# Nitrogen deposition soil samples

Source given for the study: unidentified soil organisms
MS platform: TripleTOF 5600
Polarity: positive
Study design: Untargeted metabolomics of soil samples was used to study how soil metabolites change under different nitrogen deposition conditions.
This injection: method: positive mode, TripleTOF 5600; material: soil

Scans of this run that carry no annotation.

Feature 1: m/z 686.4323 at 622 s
80.0511   46.09
384.3289   14.23
385.3359   20.10
386.3392   29.20
387.3456   17.92
401.3552   8.40
402.3552   9.64
403.3662   10.86
404.3814   4.97
439.2111   7.25
495.2720   15.60
551.3389   17.68
607.3862   16.39
633.5071   9.33
668.6133   100.00
669.6198   6.07
669.6439   10.19
686.4298   17.11

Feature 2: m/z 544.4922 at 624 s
60.0460   4.32
225.2178   4.06
225.2305   4.06
254.2793   4.28
264.2685   24.99
265.2527   7.53
270.2824   4.13
282.2794   46.68
300.2885   13.33
490.4612   10.24
508.4630   17.79
526.4801   100.00
544.4881   59.62

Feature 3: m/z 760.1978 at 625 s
281.0535   4.25
355.0734   4.29
355.2985   4.32
371.1044   6.85
384.3330   23.67
401.3566   25.85
665.5971   100.00
683.6000   13.29
689.5800   4.05
701.6193   68.99
760.1912   5.62

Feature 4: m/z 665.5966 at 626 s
100.1125   6.52
366.3708   6.09
381.3905   11.22
383.3981   22.35
384.3242   9.58
401.3529   4.90
418.2499   6.67
474.3120   40.31
530.3741   37.38
531.3802   5.03
586.4352   58.20
647.6431   100.00
647.6934   4.77

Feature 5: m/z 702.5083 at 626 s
105.0707   5.74
355.2992   5.80
384.3259   39.50
385.3310   6.65
386.3414   44.58
401.3520   35.30
403.3683   35.50
666.5997   19.49
667.6106   100.00
668.6251   11.66
685.6219   36.08

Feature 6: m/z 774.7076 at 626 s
105.0717   8.25
122.0994   4.12
355.3037   15.48
367.3036   7.81
384.3261   50.73
385.3365   7.41
386.3427   100.00
401.3466   11.46
403.3607   11.65
667.6095   45.65
685.6261   18.49
693.5994   4.39
701.6166   5.80

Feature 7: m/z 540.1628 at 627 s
147.0659   30.25
149.0636   14.00
265.0189   21.95
281.0504   59.72
282.0541   23.47
283.0492   100.00
284.0513   33.45
285.0445   57.13
326.9676   27.10
328.9655   13.95
330.9607   15.25
343.0148   12.12
417.0329   12.57
418.0408   14.45
419.0366   19.20
507.1040   39.92
523.1329   23.25
540.1639   34.08

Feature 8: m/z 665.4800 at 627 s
100.1128   6.65
364.3579   6.91
366.3727   7.43
381.3838   24.60
383.3993   25.05
418.2531   4.74
474.3133   19.64
530.3740   17.31
586.4371   33.35
647.6425   100.00

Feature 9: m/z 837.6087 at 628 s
252.1780   4.01
474.3142   10.06
530.3607   9.31
530.3820   7.65
586.4378   100.00
687.6338   4.17

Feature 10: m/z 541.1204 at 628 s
73.0481   3.06
147.0646   8.01
149.0648   2.87
207.0318   2.31
265.0190   7.43
281.0503   15.78
282.0547   3.84
283.0459   9.00
284.0511   11.86
285.0498   6.09
286.0465   3.63
326.9635   7.30
329.9630   2.06
344.0223   2.08
420.0312   3.24
508.1057   6.30
524.1406   3.16
541.1202   100.00

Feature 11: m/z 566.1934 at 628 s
46.0682   100.00
67.0554   14.84
105.0706   18.57
107.0525   37.49
133.1036   20.90
276.2367   20.08
277.1248   40.21
281.0405   30.37
281.0559   60.73
294.2358   41.44
295.1371   41.49
503.4881   27.10
513.4841   41.06
519.1567   55.04
531.2839   41.77
531.4971   55.69
548.4835   42.41
566.1930   21.55

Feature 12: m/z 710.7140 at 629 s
364.3576   4.57
366.3714   4.63
381.3820   13.71
383.3972   14.73
647.6401   100.00
665.6526   61.13

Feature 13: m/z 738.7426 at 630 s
74.0967   4.75
100.1131   9.19
364.3587   14.97
366.3717   10.88
381.3834   47.12
383.3968   53.66
647.6403   100.00
665.6479   59.52
738.7413   5.85

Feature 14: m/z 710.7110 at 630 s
366.3763   4.27
381.3819   16.67
383.3998   16.81
647.6419   100.00
665.6534   70.70

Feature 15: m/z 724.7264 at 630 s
100.1132   4.02
366.3722   5.39
381.3850   21.42
383.3980   20.17
647.6433   100.00
665.6512   64.78

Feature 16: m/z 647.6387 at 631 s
100.1124   7.04
117.1399   2.02
364.3490   1.40
364.3594   1.53
366.3701   7.78
381.3820   17.90
383.3990   19.59
475.3237   1.16
476.3078   2.33
476.3327   2.47
532.3611   2.31
587.4454   2.91
588.4382   7.43
588.4659   0.97
629.5355   2.34
629.6436   1.00
630.4730   2.01
647.6415   100.00

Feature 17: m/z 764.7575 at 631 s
381.3856   16.13
383.4031   11.98
647.6448   100.00
665.6502   91.75
729.5988   7.66

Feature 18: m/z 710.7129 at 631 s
364.3611   4.55
366.3746   5.39
381.3830   15.58
383.3987   16.72
647.6434   100.00
665.6555   65.58

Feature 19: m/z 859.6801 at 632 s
195.0363   29.44
381.3836   7.67
383.4004   4.35
647.6403   100.00
665.6512   90.14

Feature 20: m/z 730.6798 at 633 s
384.3257   20.20
386.3396   37.18
401.3530   21.13
403.3677   16.27
667.6110   100.00
685.6202   30.35
730.6799   11.21

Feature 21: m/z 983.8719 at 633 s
311.2529   5.29
384.3278   29.54
386.3429   13.94
401.3530   24.26
665.4906   6.16
665.5963   100.00
683.6096   18.10
683.6342   4.13
947.8262   5.83
947.8632   9.20
965.8640   21.52
983.8798   77.93

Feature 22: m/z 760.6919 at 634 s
355.2928   4.28
355.3065   4.27
384.3261   41.87
401.3498   34.01
413.3906   5.12
665.5967   100.00
683.5880   4.66
683.6149   15.10
701.6145   60.69

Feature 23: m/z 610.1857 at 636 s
73.0483   16.68
221.0850   11.88
221.0993   5.31
267.0019   39.34
276.2284   36.27
277.2278   5.95
281.0527   16.39
306.2705   6.25
308.3033   10.98
318.2749   17.48
355.0701   100.00
362.3365   7.65
400.9879   13.42
415.0471   9.10
592.5559   19.57
592.5779   6.52
592.6055   10.87
610.1833   47.37

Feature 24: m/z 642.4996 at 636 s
80.0493   4.81
276.2316   14.79
318.2802   28.00
339.2420   6.52
360.3268   56.54
563.4568   100.00
607.4826   5.05

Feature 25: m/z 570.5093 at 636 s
60.0463   4.24
262.2527   18.65
263.2338   6.47
272.2586   4.65
280.2629   21.68
298.2729   12.59
516.4732   4.34
534.4855   22.47
552.4979   100.00
570.5030   56.88

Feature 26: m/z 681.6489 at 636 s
100.1120   4.11
364.3567   10.93
381.3816   40.84
645.6227   100.00
663.6306   35.08
681.6439   50.34

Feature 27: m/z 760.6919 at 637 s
355.3037   11.36
367.2971   4.01
384.3279   56.54
395.3678   6.61
401.3509   38.75
665.5986   100.00
666.5846   5.55
683.5999   20.58
701.6171   54.93
760.6854   17.27

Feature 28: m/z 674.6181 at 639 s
105.0723   6.67
145.0996   4.37
353.2766   5.45
358.3095   75.83
375.3409   34.94
384.3234   36.79
384.3457   4.27
401.3502   26.76
494.4879   12.84
494.5057   9.61
512.5035   12.32
639.5488   47.46
639.5760   100.00
639.6036   54.39
657.5861   37.99
657.6037   31.49

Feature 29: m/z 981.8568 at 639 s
382.3052   11.13
383.3891   5.25
384.3235   11.13
399.3351   4.02
401.3386   6.70
401.3557   5.36
647.6326   6.77
663.5759   56.64
665.5850   6.92
665.6020   15.48
681.5762   13.56
683.5748   3.50
683.6118   6.13
945.8154   5.15
963.8129   3.12
963.8373   7.80
963.8837   4.68
981.8531   100.00

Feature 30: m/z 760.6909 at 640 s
384.3235   26.10
395.3661   7.86
401.3529   26.59
665.5938   100.00
683.5673   5.92
683.5920   4.53
683.6159   16.72
701.6185   49.54
760.6877   9.52

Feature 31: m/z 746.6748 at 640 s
355.3005   4.78
384.3260   40.53
401.3526   27.76
665.5947   100.00
669.6284   5.41
683.6064   20.08
701.6149   49.44

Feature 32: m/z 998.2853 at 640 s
223.0620   5.43
266.9989   5.95
281.0547   25.85
341.0193   16.16
355.0698   71.53
371.0979   55.66
384.3179   8.92
401.3557   6.40
415.0337   5.58
429.0878   44.58
445.1199   39.84
503.1075   18.36
663.5778   14.49
963.2238   5.66
963.2648   18.81
963.8280   4.72
981.8519   25.15
998.2900   100.00

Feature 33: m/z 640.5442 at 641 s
107.0902   5.00
235.2007   4.94
311.1687   4.26
357.1783   9.14
539.3652   5.61
539.3773   15.91
542.4507   5.63
579.4409   5.82
579.4828   27.05
605.4431   80.71
605.4677   96.97
605.5080   32.91
622.5206   10.05
622.5311   6.09
622.5491   5.03
622.5893   6.03
623.4626   100.00
623.5101   8.04

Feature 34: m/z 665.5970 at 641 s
100.1132   5.53
364.3542   6.53
366.3708   5.51
381.3820   22.00
383.3982   24.29
647.6446   100.00

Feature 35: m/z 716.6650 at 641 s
383.3969   11.42
384.3271   29.71
400.3621   29.86
401.3568   24.63
417.3873   11.88
536.5057   41.67
554.5087   33.25
639.5978   8.43
647.6310   13.43
657.5995   10.97
662.6082   9.29
663.5635   10.37
663.5885   9.66
667.6084   11.46
681.6221   100.00
685.6257   11.27
699.6146   20.08
699.6492   20.14

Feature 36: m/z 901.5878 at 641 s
105.0683   3.34
131.0833   5.61
355.2998   3.08
355.3189   6.63
367.2997   4.02
384.3222   60.35
401.3548   32.28
556.5618   3.30
665.5797   21.00
665.6282   7.22
866.6309   5.49
883.5526   5.55
901.5760   100.00

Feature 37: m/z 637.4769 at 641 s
100.1141   1.85
239.2404   2.29
329.2804   2.69
334.2327   5.41
338.3420   2.04
352.2411   2.08
355.3663   2.44
364.3587   5.29
381.3878   9.03
602.4705   1.82
619.5358   1.84
619.6070   37.48
637.4692   100.00

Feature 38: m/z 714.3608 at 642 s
107.0487   12.30
133.0663   9.87
145.0663   15.92
163.0760   27.17
239.1039   8.82
304.2576   14.93
386.3402   51.17
387.3488   17.70
403.3654   9.55
412.3601   16.41
413.2947   7.73
516.4689   8.64
669.6249   7.38
678.5948   34.67
696.5458   20.08
696.5785   16.31
696.6311   100.00
697.6442   12.56

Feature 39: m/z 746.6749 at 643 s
276.2722   9.14
355.2981   5.29
384.3258   35.91
401.3519   34.89
665.5939   100.00
683.5760   4.03
683.6034   12.94
701.6179   39.53
746.6801   7.77

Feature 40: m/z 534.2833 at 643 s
155.0693   39.65
173.0800   76.61
173.0947   14.03
262.2501   4.32
276.2627   8.86
516.4689   18.16
517.2227   100.00

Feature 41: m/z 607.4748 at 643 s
81.0735   26.61
95.0873   19.21
243.2121   46.10
244.2067   23.09
261.2104   7.96
311.2648   43.46
311.2835   26.08
312.2593   100.00
312.2811   8.70
335.2511   18.04
336.2617   27.11
343.1905   36.50
572.4786   11.79
572.4982   17.68
589.4629   11.96

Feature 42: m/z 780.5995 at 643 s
109.1030   14.99
195.0319   6.68
229.1534   29.00
239.1740   7.41
381.3766   18.69
381.3904   9.35
591.5428   34.93
597.4735   46.81
597.5111   35.11
645.6008   12.16
645.6194   85.16
645.6407   96.66
681.6524   100.00
681.6730   62.49
721.4786   19.29
780.6104   40.13

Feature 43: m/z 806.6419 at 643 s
106.0857   4.36
122.0976   42.07
279.2416   10.62
493.3891   37.65
507.3517   28.61
617.4979   100.00
623.4919   15.87
663.4670   21.83
760.5515   5.84

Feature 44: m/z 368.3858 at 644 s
41.0412   1.68
43.0240   2.58
102.0951   5.25
368.3840   100.00

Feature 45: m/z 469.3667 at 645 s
147.0848   0.59
203.0698   10.62
204.0717   0.69
205.0893   1.38
231.0988   0.98
329.1755   1.17
469.3675   100.00

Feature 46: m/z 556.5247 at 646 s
95.0877   7.78
97.1030   5.24
252.2654   10.57
265.2652   4.33
270.2736   4.37
270.2951   10.94
286.2810   18.01
294.2811   4.57
521.4641   6.08
538.5220   100.00
539.4120   9.27
539.4382   9.27
556.5277   76.90

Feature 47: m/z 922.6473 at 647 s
145.0560   11.21
311.2583   72.51
313.2703   77.93
369.2521   14.90
381.3984   12.12
387.2747   58.01
487.2896   18.84
492.4717   34.42
549.4932   100.00
563.4974   11.05
567.4809   11.08
579.5445   18.68
679.5537   44.48
725.5328   12.54
751.5489   34.03
851.7161   36.21
922.6335   11.78
922.6573   32.98

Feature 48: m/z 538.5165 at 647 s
148.0658   8.51
223.0811   26.11
256.2620   16.79
282.0426   8.81
282.2755   5.87
283.0493   100.00
283.2655   8.82
314.2997   12.40
329.9805   12.70
520.4737   15.95
520.4969   39.87
521.5480   31.94
538.5119   32.44

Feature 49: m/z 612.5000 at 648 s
107.0494   12.93
107.0575   12.93
123.0823   6.98
133.0672   19.36
147.0732   7.63
149.1385   10.25
163.0765   25.44
181.1206   16.94
181.1329   8.47
193.0888   14.58
357.0742   11.89
358.0798   7.94
397.3465   100.00
397.3676   8.36
409.3899   8.49
576.5189   10.07
577.5825   15.12
595.4980   10.24

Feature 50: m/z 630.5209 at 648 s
89.0610   72.29
107.0501   8.81
133.0842   14.73
227.1308   96.20
245.1400   100.00
281.2407   28.55
395.3686   67.68
595.4584   62.33
595.4885   62.33
613.4510   84.37

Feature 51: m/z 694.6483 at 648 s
282.2838   5.50
384.4106   14.44
413.3763   100.00
413.4049   4.99
423.2951   6.74
423.3212   12.63
547.4691   5.75
641.5945   9.33
649.6708   10.43
676.5798   34.06
676.6198   4.26
676.6702   72.36

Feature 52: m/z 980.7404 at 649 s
184.0795   5.83
355.0750   12.14
384.3272   18.95
550.5076   10.08
568.5242   20.48
592.4875   7.84
645.5819   8.18
645.6234   34.11
661.6125   5.52
663.6377   11.07
665.5803   8.31
665.6331   5.54
944.7289   9.90
945.9058   9.91
962.8905   6.67
963.8462   16.66
963.9072   100.00
980.7416   40.36

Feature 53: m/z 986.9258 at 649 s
384.3284   11.85
385.3310   17.49
386.3338   13.27
401.3536   13.01
402.3592   23.60
403.3575   15.15
665.5972   15.13
666.5997   56.36
667.6027   100.00
668.6071   92.96
684.6230   6.21
685.6131   10.55
686.6210   13.79
950.8677   19.42
968.8671   65.48

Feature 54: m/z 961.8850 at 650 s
381.3795   9.62
549.4841   4.33
643.5782   4.69
643.6123   9.38
645.5978   7.82
645.6263   40.67
661.6125   19.01
661.6357   23.75
663.6664   10.31
943.8701   15.14
943.9099   9.46
945.4423   5.68
961.8779   100.00

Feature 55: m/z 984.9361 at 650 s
384.3263   14.48
385.3302   15.55
401.3526   22.10
402.3569   19.73
665.5964   48.16
666.5996   100.00
683.6097   6.88
684.6117   14.76
948.8554   14.02
966.8647   35.45

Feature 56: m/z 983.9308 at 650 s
384.3256   21.19
401.3520   26.44
665.5945   100.00
683.6070   18.24
947.8528   13.64
965.8616   29.71

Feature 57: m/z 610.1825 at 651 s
73.0479   10.22
147.0646   7.53
221.0830   26.51
266.9974   34.40
281.0482   29.61
326.9655   5.80
355.0665   100.00
400.9833   15.77
415.0317   7.87
610.1779   44.75

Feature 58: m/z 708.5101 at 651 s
439.2018   10.30
495.2643   47.90
551.3264   49.51
607.3916   63.67
663.4520   100.00
685.4389   19.02
708.5109   56.69

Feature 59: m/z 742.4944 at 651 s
80.0506   100.00
439.2032   7.96
495.2650   30.91
551.3270   31.23
607.3907   38.62
663.4509   64.31
742.4934   57.81

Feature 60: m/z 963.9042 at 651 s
381.3817   5.37
495.2645   4.80
551.3181   3.10
645.6251   56.15
663.6371   16.39
927.8531   2.84
927.8890   2.75
945.8908   19.65
963.9015   100.00

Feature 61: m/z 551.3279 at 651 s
327.0789   29.52
383.1364   60.94
439.1893   18.60
439.2067   26.95
465.2485   4.28
495.2607   100.00
551.3350   75.49

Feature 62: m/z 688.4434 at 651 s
327.0766   16.00
383.1373   26.12
439.2048   44.87
495.2636   55.32
496.2804   2.21
551.3276   8.69
551.3513   4.28
607.3951   2.84
652.5886   7.35
670.5974   5.81
688.4458   100.00

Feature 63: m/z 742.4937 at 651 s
80.0508   100.00
439.2042   6.79
495.2657   23.91
551.3290   25.46
607.3912   33.06
663.4529   61.72
742.4941   51.61

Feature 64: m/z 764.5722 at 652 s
102.1284   100.00
495.2669   10.74
551.3258   10.89
607.3926   10.28
663.4544   31.91
685.4256   15.05
764.5697   40.55

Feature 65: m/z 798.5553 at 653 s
91.0555   6.51
122.0975   4.97
136.1121   100.00
495.2676   13.79
551.3260   9.22
607.3913   14.65
663.4495   35.89
798.5475   16.91

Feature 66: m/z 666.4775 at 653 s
381.3776   5.61
382.3885   6.74
384.1475   7.88
384.4052   7.02
386.1559   7.75
440.2028   13.51
441.2106   24.57
442.2169   20.44
496.2645   25.13
497.2739   50.97
498.2764   64.87
552.3349   8.60
553.3360   44.96
554.3354   82.29
609.3998   24.68
610.4017   100.00
648.5766   6.21
648.6472   51.68

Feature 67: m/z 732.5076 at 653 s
70.0663   7.70
184.0742   9.10
385.3266   7.90
386.3332   13.18
402.3611   9.23
414.3798   10.93
415.3783   17.19
416.3824   13.70
498.2707   11.98
552.5442   22.08
570.5272   14.65
570.5596   14.65
691.4222   8.57
696.6354   13.16
697.6501   100.00
715.6366   11.28
715.6650   22.56
732.4998   26.46

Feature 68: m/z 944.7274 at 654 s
495.2672   16.16
551.3319   24.73
572.5211   4.93
607.3882   47.80
663.4575   100.00
663.5040   4.79
664.4711   4.25

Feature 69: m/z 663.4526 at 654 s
327.0770   9.13
383.1377   20.29
439.2002   42.33
495.2612   100.00
551.3231   95.21
607.3847   76.46
663.4464   56.98

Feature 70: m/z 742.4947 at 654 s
80.0508   100.00
439.2042   10.28
495.2665   29.35
551.3275   29.59
607.3895   32.42
663.4523   60.35
742.4930   54.30

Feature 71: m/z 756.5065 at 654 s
80.0512   15.50
94.0662   45.41
383.1382   12.01
439.1929   20.59
495.2629   100.00
551.3258   36.96
607.3881   13.92
607.4099   11.14
663.4509   19.12
688.4362   4.23
742.4924   7.92
756.4987   5.33

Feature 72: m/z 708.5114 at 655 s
383.1406   5.62
439.2024   19.01
495.2651   56.35
551.3262   54.88
607.3882   66.21
663.4506   100.00
708.5103   50.73

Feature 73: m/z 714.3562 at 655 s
105.0716   4.68
131.0855   4.14
355.2963   4.79
384.3267   30.00
385.3246   12.26
385.3473   4.80
401.3527   13.56
402.3547   15.27
414.3716   21.56
415.3733   30.79
431.4098   10.11
432.4008   8.35
665.6099   5.48
696.6476   100.00
714.3662   10.57

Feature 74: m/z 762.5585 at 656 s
83.0876   1.88
100.1127   22.71
373.1806   1.70
384.3374   1.15
401.3503   1.96
402.3484   3.13
439.1961   1.23
495.2727   7.79
551.3276   3.19
551.3437   5.51
607.3950   9.62
663.4493   15.53
667.5563   1.51
667.6020   2.02
703.6236   5.70
745.3347   1.60
745.3565   4.27
762.5624   100.00
